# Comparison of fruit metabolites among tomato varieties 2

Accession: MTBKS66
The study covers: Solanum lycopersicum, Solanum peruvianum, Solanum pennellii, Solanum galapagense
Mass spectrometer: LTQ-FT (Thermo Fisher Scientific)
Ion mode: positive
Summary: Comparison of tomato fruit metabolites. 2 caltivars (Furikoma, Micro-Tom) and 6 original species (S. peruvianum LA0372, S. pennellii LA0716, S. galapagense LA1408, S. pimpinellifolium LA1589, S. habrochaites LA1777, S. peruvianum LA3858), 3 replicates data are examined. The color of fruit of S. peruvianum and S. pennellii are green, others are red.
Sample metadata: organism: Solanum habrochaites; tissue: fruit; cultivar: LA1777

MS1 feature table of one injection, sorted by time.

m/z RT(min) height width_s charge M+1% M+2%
677.180 6.69 2.2e5 8 - - -
593.192 6.69 2.0e5 8 1 18 -
235.180 6.73 1.9e5 12 1 14 -
325.113 6.82 1.9e5 8 - - -
607.172 6.82 1.8e5 8 - - -
235.180 6.82 1.8e5 22 - - -
381.080 6.82 1.4e5 13 - - -
175.108 6.89 1.0e5 7 - - -
158.081 6.91 1.2e5 5 - - -
348.070 6.94 1.8e6 6 1 10 -
263.087 6.94 1.2e5 5 - - -
607.207 6.94 1.1e5 6 - - -
299.133 6.94 8.6e4 8 - - -
159.113 6.97 4.3e5 5 - - -
460.201 6.99 2.1e5 10 - - -
268.104 6.99 1.4e5 11 - - -
339.154 7.10 8.3e5 10 1 17 2
681.269 7.10 1.7e5 15 1 32 -
235.180 7.40 1.8e5 21 1 16 -
609.279 7.43 3.6e5 327 1 35 -
235.180 7.57 1.7e5 16 1 16 -
230.990 7.79 1.3e5 18 - - -
235.180 7.81 1.8e5 27 1 13 -
234.061 7.87 8.9e4 16 - - -
230.990 7.90 1.1e5 12 - - -
234.061 8.02 1.2e5 14 1 8 -
230.990 8.02 1.1e5 21 - - -
234.061 8.19 1.2e5 7 1 11 -
235.180 8.51 1.7e5 34 - - -
235.180 8.65 1.8e5 20 - - -
235.180 8.98 1.8e5 18 - - -
339.155 9.09 1.0e5 51 - - -
235.181 9.26 1.8e5 10 - - -
235.180 9.52 1.7e5 14 - - -
810.414 9.94 1.8e5 106 2 88 -
235.180 9.97 1.8e5 48 - - -
348.070 10.00 9.4e5 5 - - -
234.061 10.11 1.4e5 6 - - -
234.061 10.17 3.4e5 8 1 9 -
193.034 10.17 1.5e5 8 1 6 -
210.061 10.17 8.5e4 8 - - -
385.061 10.21 1.2e5 8 1 12 -
234.061 10.24 2.8e5 10 1 11 -
193.034 10.24 1.1e5 8 1 8 -
235.181 10.50 1.7e5 7 - - -
235.180 10.56 1.7e5 32 1 14 -
235.181 10.94 1.6e5 7 - - -
235.180 11.03 1.6e5 15 - - -
235.180 11.19 1.6e5 15 1 12 -
235.180 11.30 1.5e5 5 - - -
235.180 11.39 1.5e5 12 - - -
235.180 11.66 1.6e5 26 - - -
173.128 11.87 3.2e5 11 1 10 -
526.202 12.13 2.2e5 7 - - -
339.158 12.13 2.1e5 7 - - -
339.154 12.16 6.5e6 7 1 14 -
268.104 12.16 1.3e6 8 - - -
376.039 12.16 2.2e5 10 - - -
235.180 12.16 1.8e5 13 - - -
179.118 12.19 1.7e5 5 - - -
173.128 12.24 3.9e5 10 1 11 -
179.118 12.27 4.9e5 8 1 13 -
284.099 12.42 2.7e5 5 1 30 -
284.099 12.47 9.3e5 6 1 9 -
235.180 12.50 1.9e5 12 1 15 -
235.181 12.55 1.9e5 5 1 15 -
286.092 12.63 2.2e5 8 1 11 -
235.180 12.71 2.1e5 20 - - -
235.180 12.92 2.1e5 14 - - -
277.092 12.95 2.6e5 9 1 12 -
235.181 13.07 2.0e5 9 1 13 -
352.160 13.21 1.3e5 9 1 16 -
286.092 13.38 2.8e5 10 1 10 -
235.180 13.49 2.3e5 30 1 15 -
374.108 13.60 3.0e5 8 1 16 -
631.198 13.63 1.1e5 10 1 28 -
306.181 13.71 1.3e5 8 1 14 -
610.284 13.80 1.4e5 236 - - -
810.915 13.85 1.8e5 361 - - -
235.180 13.88 2.4e5 26 1 15 -
380.032 13.91 9.7e4 87 - - -
382.171 14.17 8.7e4 9 - - -
207.113 14.26 3.7e5 7 1 12 -
166.086 14.26 2.3e5 7 1 11 -
207.113 14.31 1.5e5 5 - - -
235.180 14.34 2.5e5 16 - - -
723.176 14.34 1.3e5 16 1 40 -
302.113 14.34 1.1e5 9 2 37 -
312.130 14.46 1.1e5 9 1 14 -
810.413 14.52 2.1e5 361 - - -
376.039 14.72 3.0e5 7 1 2 -
235.181 14.72 2.5e5 8 1 13 -
609.280 14.77 3.9e5 238 - - -
251.139 14.80 1.5e5 6 1 10 -
376.039 14.83 3.0e5 6 1 2 -
376.038 14.88 3.4e5 170 - - -
380.032 14.91 1.1e5 146 1 17 -
517.155 15.02 7.6e5 8 1 24 2
517.148 15.02 1.1e5 12 1 22 11
427.136 15.08 2.4e5 9 1 14 -
235.180 15.14 3.0e5 32 1 14 -
376.038 15.17 3.5e5 65 1 16 99
332.134 15.17 9.7e4 7 1 15 -
333.118 15.17 9.6e4 11 - - -
315.108 15.17 9.2e4 7 - - -
235.118 15.23 9.9e4 5 - - -
376.039 15.29 3.2e5 7 1 16 -
342.155 15.46 9.4e4 7 1 16 -
235.180 15.49 2.9e5 38 - - -
163.123 15.61 1.4e5 5 - - -
163.123 15.70 4.4e5 10 1 10 -
660.169 15.79 3.6e5 10 1 26 -
298.097 15.79 1.5e5 5 - - -
265.154 15.81 1.4e6 8 1 15 -
235.180 15.92 3.0e5 17 1 14 -
517.156 16.17 1.5e5 9 1 20 -
235.181 16.20 3.2e5 27 1 13 -
343.102 16.23 4.1e5 7 1 15 -
384.129 16.23 3.7e5 9 1 8 -
415.173 16.35 7.4e5 9 1 14 -
415.168 16.35 9.8e4 9 - - -
549.209 16.41 9.8e5 9 1 27 2
689.231 16.41 5.7e5 9 1 32 6
345.118 16.41 4.5e5 10 1 12 -
205.097 16.41 3.6e5 9 - - -
507.172 16.41 2.3e5 10 1 18 -
893.324 16.41 2.0e5 7 1 41 -
549.200 16.41 1.6e5 9 1 23 -
851.287 16.41 9.5e4 7 1 33 -
376.038 16.44 3.4e5 46 1 15 101
246.124 16.44 1.9e5 7 - - -
362.145 16.44 1.1e5 12 1 14 -
789.321 16.47 1.4e5 7 - - -
445.208 16.50 1.8e5 7 - - -
554.187 16.56 9.9e4 11 1 29 -
810.415 16.58 1.6e5 28 - - -
265.155 16.61 5.7e5 7 1 13 -
235.180 16.61 2.7e5 13 - - -
208.153 16.61 1.0e5 4 - - -
690.180 16.63 1.8e5 7 1 25 -
207.149 16.65 1.7e6 6 1 1 -
208.152 16.65 2.4e5 4 - - -
413.291 16.65 1.7e5 6 - - -
207.149 16.70 1.3e6 6 1 1 -
208.153 16.70 1.5e5 6 - - -
207.149 16.73 7.2e5 6 1 2 -
207.149 16.75 3.3e5 5 1 5 -
235.181 16.78 2.8e5 6 - - -
378.035 16.81 3.1e5 20 - - -
810.917 16.81 1.4e5 28 1 13 -
319.152 16.94 2.0e5 8 - - -
378.035 16.97 3.2e5 14 - - -
689.229 17.01 2.1e6 8 1 32 6
345.118 17.01 3.5e5 12 1 10 -
1033.346 17.01 2.8e5 8 1 46 11
706.258 17.01 1.9e5 12 1 29 -
507.172 17.01 1.6e5 10 1 21 -
362.145 17.01 1.3e5 12 1 13 -
235.181 17.11 3.2e5 31 1 14 -
554.188 17.11 1.7e5 7 1 25 -
469.245 17.17 1.1e5 9 - - -
717.262 17.23 6.8e5 10 1 33 -
734.290 17.23 3.4e5 10 1 26 -
376.161 17.23 3.0e5 10 1 15 -
521.188 17.23 2.6e5 10 - - -
359.134 17.23 1.7e5 10 - - -
555.208 17.23 1.6e5 10 1 21 -
353.218 17.27 9.9e4 6 - - -
967.415 17.27 9.3e4 10 1 51 -
235.181 17.30 2.8e5 12 - - -
701.231 17.30 1.5e5 10 1 24 -
664.346 17.30 1.1e5 8 - - -
343.103 17.34 4.5e5 8 - - -
612.193 17.43 1.6e5 7 - - -
610.178 17.43 8.9e4 7 1 22 27
217.155 17.48 2.4e5 6 - - -
327.108 17.51 1.1e5 8 - - -
344.134 17.51 8.6e4 7 - - -
380.033 17.54 1.1e5 58 - - -
469.245 17.62 1.3e5 10 1 25 -
235.181 17.65 2.8e5 7 1 2 -
554.188 17.67 1.3e5 14 1 27 -
300.108 17.70 1.0e5 7 - - -
380.033 17.73 9.1e4 21 - - -
355.098 17.83 6.1e5 14 1 30 11
372.130 17.83 1.1e5 13 1 16 -
355.102 17.86 6.5e6 10 1 14 1
726.226 17.86 1.2e5 10 1 37 -
709.200 17.86 1.1e5 10 1 30 -
504.271 17.88 4.5e5 7 1 25 -
235.181 17.95 3.1e5 9 - - -
447.150 18.03 1.2e5 8 - - -
431.229 18.03 1.1e5 8 1 20 -
374.145 18.03 1.1e5 7 - - -
380.033 18.06 1.0e5 9 1 15 -
415.124 18.12 2.3e5 9 1 15 -
343.103 18.21 1.4e5 7 1 13 -
235.181 18.27 3.0e5 7 1 15 -
447.187 18.27 1.6e5 7 1 15 -
448.161 18.30 9.2e4 5 - - -
